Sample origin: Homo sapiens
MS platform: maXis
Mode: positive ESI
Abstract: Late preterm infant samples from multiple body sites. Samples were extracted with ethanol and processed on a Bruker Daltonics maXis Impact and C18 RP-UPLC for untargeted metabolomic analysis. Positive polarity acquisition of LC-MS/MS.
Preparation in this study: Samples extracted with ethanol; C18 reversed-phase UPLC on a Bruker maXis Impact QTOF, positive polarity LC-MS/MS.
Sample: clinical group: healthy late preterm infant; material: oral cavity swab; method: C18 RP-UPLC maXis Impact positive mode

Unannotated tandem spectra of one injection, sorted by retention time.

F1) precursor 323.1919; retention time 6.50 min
     Mass Abundance
 211.0687         4
 155.0072        14
 136.9970       100
 109.0025        12

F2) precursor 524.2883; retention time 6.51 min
     Mass Abundance
 467.2078         4
 352.2824         6
 341.2876         5
 340.2858        30
 339.2825       100
 267.1128         4
 247.2356         6
 149.1299         4
 149.0560        12
 135.1129         4
  95.0825         5

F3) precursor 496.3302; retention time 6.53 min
     Mass Abundance
 496.3291        20
 478.3236         5
 313.2657         5
 258.1017         5
 185.0738         8
 184.0693       100
 124.9979        10
 104.1043        24

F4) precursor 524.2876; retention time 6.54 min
     Mass Abundance
 522.2015         5
 521.2994         8
 407.1983         4
 352.2860         6
 340.2863        21
 339.2804       100
 339.2097         4
 306.2820         4
 267.1166         5
 223.0883         6
 184.0687        14
 167.0696         5
 153.0857         5
 149.0563        19
 137.1302         5
 135.1141         9
 133.0821         6
 109.1007         6
 107.0837         7

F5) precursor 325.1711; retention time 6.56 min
     Mass Abundance
 323.1789         4
 215.0173        14
 213.0482        11
 197.0072        13
 178.9944         4
 157.9895         5
 156.9869       100
 149.0568         8
 138.9763        64
 136.9948        13
 116.9932         7
 110.9812        29
 105.0326         9
  98.9819        51

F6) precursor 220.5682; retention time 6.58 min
     Mass Abundance
 216.0226         7
 215.0172       100
 209.0221         5
 198.0126         6
 197.0081        85
 178.9965        34
 169.9950         5
 168.9913        15
 160.9869        16
 150.9806        34
 132.9712         5
 116.9980         7
 106.0351         4
 105.0316        88
  95.0475        19
  77.0383         9
  56.9657         5

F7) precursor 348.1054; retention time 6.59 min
     Mass Abundance
 215.0181        45
 198.0109         4
 197.0076        19
 178.9987        10
 166.0813         5
 165.0793        10
 164.0756        15
 163.0717        20
 160.9841         4
 149.0571        38
 106.0345        20
 105.0314       100
  95.0461         7

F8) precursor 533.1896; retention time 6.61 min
     Mass Abundance
 522.1406         4
 521.1373        11
 505.1317         6
 504.1302        31
 503.1265       100
 399.1034        11
 363.1229         9
 362.1198        81
 359.0711         6
 215.0177        13
 197.0077         8
 178.9966         4
 164.0750         9
 163.0718        75
 106.0346         8
 105.0312        95

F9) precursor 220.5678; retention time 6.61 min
     Mass Abundance
 216.0193         6
 215.0173       100
 212.9766         8
 198.0085         4
 197.0076        61
 178.9973        39
 168.9896        13
 164.9581         4
 160.9876        16
 150.9797        25
 116.9985         5
 106.0340         5
 105.0321        93
  95.0470        17
  77.0370         8

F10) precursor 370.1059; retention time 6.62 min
     Mass Abundance
 253.0109        18
 209.0193        11
 168.9909         5
 164.0759         5
 163.0721        40
 150.9799         5
 106.0345         9
 105.0316       100
  77.0373         5

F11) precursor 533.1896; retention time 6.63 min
     Mass Abundance
 531.3491         5
 522.1406         5
 521.1387        11
 505.1312         6
 504.1295        29
 503.1264        96
 399.1025        11
 363.1232        10
 362.1199        57
 359.0735         6
 215.0179        16
 197.0072        11
 178.9984         5
 164.0744        11
 163.0718        76
 106.0342         9
 105.0310       100

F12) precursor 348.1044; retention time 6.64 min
     Mass Abundance
 285.0633         4
 216.0186         5
 215.0167        33
 197.0073        18
 178.9982        10
 165.0783         7
 164.0751         4
 163.0708        12
 160.9871         6
 149.0568        24
 106.0344        12
 105.0309       100

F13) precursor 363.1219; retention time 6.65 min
     Mass Abundance
 215.0185        31
 197.0055        16
 178.9976        12
 164.0743        15
 163.0719        61
 160.9887         5
 106.0353        25
 105.0312       100

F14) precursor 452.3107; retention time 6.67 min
     Mass Abundance
 449.2446         5
 318.1912         6
 317.1880        32
 295.0699         7
 273.1641         5
 261.1255         9
 255.1532        12
 217.1030        20
 173.0775        22
 164.1335         5
 163.1289        50
 157.0829        29
 156.0691         6
 155.0666       100
 145.1184        30
 111.0407        11
 107.0681         8
 105.0303         6
 101.0940         7
  89.0584        23

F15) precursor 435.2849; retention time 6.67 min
     Mass Abundance
 317.1896        12
 261.1269         4
 255.1537         4
 217.1019         9
 173.0758        16
 163.1292        22
 157.0820        18
 156.0707         9
 155.0666       100
 149.0557         4
 145.1193        13
 127.0719         4
 111.0411        15
 107.0679         5
 101.0944         5
  89.0582        16

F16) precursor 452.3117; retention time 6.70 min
     Mass Abundance
 331.1454         5
 318.1888         4
 317.1893        22
 295.0656        15
 285.0578         5
 267.0471         4
 261.1291         9
 255.1519        12
 217.1015        18
 215.0161         5
 197.0102         4
 181.0337         5
 173.0772        14
 164.1319         5
 163.1288        39
 163.0233         6
 157.0825        20
 156.0717         7
 155.0665       100
 149.0561        12
 145.1191        29
 111.0414        14
 107.0676        10
 105.0313        17
 101.0937        10
  89.0582        24

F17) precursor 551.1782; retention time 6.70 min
     Mass Abundance
 193.0813         7
 150.0596        11
 149.0561       100
 105.0310        11

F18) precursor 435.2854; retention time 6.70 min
     Mass Abundance
 317.1902         8
 261.1284         6
 217.1003        12
 215.0191         6
 173.0778        15
 163.1280        22
 157.0821        18
 156.0686        11
 155.0674       100
 149.0552         4
 145.1176        12
 139.0737         5
 113.0572         4
 111.0404        19
 107.0673         7
 105.0316         6
 101.0947        10
  89.0576        10

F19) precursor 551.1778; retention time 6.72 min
     Mass Abundance
 193.0808         6
 150.0592         9
 149.0561       100
 105.0309        11

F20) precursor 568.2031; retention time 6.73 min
     Mass Abundance
 193.0810        10
 150.0596        12
 149.0561       100
 105.0312        10

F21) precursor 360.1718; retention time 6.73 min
     Mass Abundance
 215.0177        11
 197.0075         7
 164.0748         9
 163.0713       100
 106.0344         6
 105.0310        89

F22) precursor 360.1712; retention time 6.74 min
     Mass Abundance
 215.0171        11
 197.0072         7
 164.0746         9
 163.0713       100
 106.0342         7
 105.0310        97

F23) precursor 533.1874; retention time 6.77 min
     Mass Abundance
 522.1385        10
 521.1350        29
 505.1300         5
 504.1286        23
 503.1251        76
 400.1045        11
 399.1016        50
 381.0920        14
 363.1220         9
 362.1189        70
 359.0706         4
 301.1016        26
 215.0171        13
 197.0076         9
 178.9969         5
 164.0744        12
 163.0713       100
 149.0560         6
 106.0345         8
 105.0308        94

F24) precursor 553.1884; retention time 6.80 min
     Mass Abundance
 553.1891       100
 433.1620         1
 432.1576         4
 431.1560        15
 388.2967         2
 370.2875         1
 334.0888         4
 333.0859        22
 233.0729         1
 164.0789         1
 163.0710         5
 150.0572         1
 149.0569         6
 106.0468         6
 105.0306         4

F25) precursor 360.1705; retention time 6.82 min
     Mass Abundance
 215.0166        10
 197.0068         7
 164.0741        10
 163.0709       100
 106.0339         6
 105.0307        93

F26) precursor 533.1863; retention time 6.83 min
     Mass Abundance
 522.1363        11
 521.1338        38
 505.1285         5
 504.1274        29
 503.1240        88
 400.1042        14
 399.1005        58
 381.0904        14
 363.1206        10
 362.1179        79
 319.0401        12
 301.1011        33
 261.0699         5
 215.0167        14
 197.0069         8
 164.0742        12
 163.0709       100
 149.0561         5
 106.0340         6
 105.0306        82

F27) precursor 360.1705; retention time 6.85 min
     Mass Abundance
 215.0168        11
 197.0072         6
 164.0740         9
 163.0708       100
 106.0337         7
 105.0306        94

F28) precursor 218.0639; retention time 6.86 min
     Mass Abundance
 216.0190         6
 215.0164        75
 197.0063        68
 178.9959        25
 168.9896        17
 160.9881         9
 150.9807        39
 148.9850         5
 136.9636         6
 106.0367         8
 105.0681         5
 105.0307       100
  95.0442        14
  77.0383        14

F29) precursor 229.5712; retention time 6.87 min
     Mass Abundance
 216.0216         5
 215.0165       100
 198.0105         5
 197.0065        67
 178.9966        32
 160.9871        13
 105.0311        78
  95.0462        15
  77.0371         9

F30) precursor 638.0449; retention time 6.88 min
     Mass Abundance
 636.3461        11
 539.2696        10
 495.2429        26
 451.2169        37
 407.1930        34
 365.1262        12
 363.1667        13
 355.2055        24
 338.1982        16
 337.1953        58
 291.2239        37
 247.1992        50
 232.1241        11
 221.1320        18
 210.1121        12
 188.0985        21
 177.1071        55
 166.0855        36
 165.0873        12
 147.0759        14
 146.0904        16
 144.0731        40
 133.0824       100
 124.0768        16
 121.0617        40
 102.0648        22
  89.0576        58
  85.0988        14

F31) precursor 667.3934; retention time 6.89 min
     Mass Abundance
 665.6837        11
 665.3995        12
 665.3546        23
 563.9746        13
 551.6483        11
 549.2983        10
 495.2412        27
 451.2163        32
 407.1923        32
 371.1535        20
 366.1283        22
 365.1249        17
 363.1650        12
 292.2276        10
 291.2237        33
 251.0718        11
 247.1991        52
 232.1246        14
 221.1335        19
 218.1149        10
 210.1123        14
 188.0981        20
 177.1073        57
 166.0858        35
 165.0858        14
 147.0760        15
 146.0906        16
 144.0738        32
 133.0824       100
 131.0670        10
 124.0772        13
 121.0618        23
  89.0573        57
  87.0415        12
  85.0986        12

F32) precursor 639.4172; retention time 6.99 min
     Mass Abundance
 637.8904        12
 637.3909        35
 636.8887        73
 636.3876       100
 495.2666         8
 451.2395        14
 407.2122        12
 363.1848         5
 292.2419         7
 291.2371        30
 248.2140        10
 247.2105        49
 221.1436         8
 188.1072         5
 177.1157        33
 166.0947        13
 165.0942        17
 155.1026        10
 149.0985         5
 147.0832        15
 146.0970         8
 144.0799        13
 135.0836         4
 134.0923         6
 133.0887        80
 131.0731         7
 124.0832        17
 121.0669        32
 102.0698        15
  89.0619        40
  87.0458         7
  85.1035         7
  80.0571         6

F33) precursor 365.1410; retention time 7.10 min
     Mass Abundance
 365.1422       100
 243.1029        10
 163.0798         4
 105.0341        12

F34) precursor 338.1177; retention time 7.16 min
     Mass Abundance
 338.1184       100
 259.0938        30
 251.0876        37
 233.0770        36
 105.0354        45

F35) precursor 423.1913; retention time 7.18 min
     Mass Abundance
 423.1903       100
 421.2955         6
 420.2930        23
 371.2222         7
 353.2051         3
 335.2017         1
 324.3358         2
 302.1534         6
 301.1501        33
 180.9942         2
 163.0817         2
 163.0563         1
 105.0349         1
  89.0630         2

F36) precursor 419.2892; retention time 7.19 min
     Mass Abundance
 419.2901       100
 415.1971         1
 372.2318         1
 371.2238         4
 353.2074         1
 335.2003         1
 333.1821         1
 301.1500         5
 293.1473         2
 171.0692         1
 164.0848         2
 163.0801        12
 155.0734         1
 151.0084         1
 142.0629         2
 133.0902         1
 112.0532         1
 106.0388         1
 105.0369         5
  89.0619         1

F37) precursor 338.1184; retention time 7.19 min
     Mass Abundance
 338.1154        97
 335.1971        43
 321.1332        29
 318.7217        34
 318.2163        32
 277.1037        38
 259.0920        65
 251.0878       100
 233.0734        25
 215.0287        30
 207.0577        62
 197.0165        25
 181.0437        27
 163.0804        34
 135.1201        27
 121.1042        39
 105.0391        25

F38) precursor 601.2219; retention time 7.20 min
     Mass Abundance
 601.2224       100
 599.3721         4
 480.1832         1
 479.1822         4
 382.1102         6
 381.1054        29
 365.1459         2
 261.2281         1
 261.1197         1
 234.0884         3
 233.0850        23
 177.1170         2
 163.0803         2
 149.0639         1
 133.0896         3
 105.0368         1
  89.0627         2

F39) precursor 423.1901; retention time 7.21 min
     Mass Abundance
 423.1904       100
 421.2977         9
 420.2930        30
 415.1918         2
 375.2064         1
 372.2233         2
 371.2216         9
 353.2149         4
 324.3332         2
 302.1540         4
 301.1492        33
 289.1721         2
 207.0565         2
 180.9940         4
 163.0818         3
 163.0568         2
 162.9849         2
 153.0005         2
 109.1076         2
 105.0356         2

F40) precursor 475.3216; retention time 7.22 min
     Mass Abundance
 475.3211       100
 473.8177         2
 473.3575        31
 473.3141        10
 472.8152        21
 472.3129        27
 450.8024         2
 450.3009         3
 449.1831         2
 371.2208         3
 333.1988         2
 321.1334         2
 277.1014         3
 251.0865         2
 233.0759         1
 207.0600         2
 181.0446         2
 177.1194         5
 149.0644         1
 144.0801         3
 133.0900        10
 105.0382         3
 102.0707         2
  97.1047         2
  89.0631         7
  85.1041         3
  71.0889         2
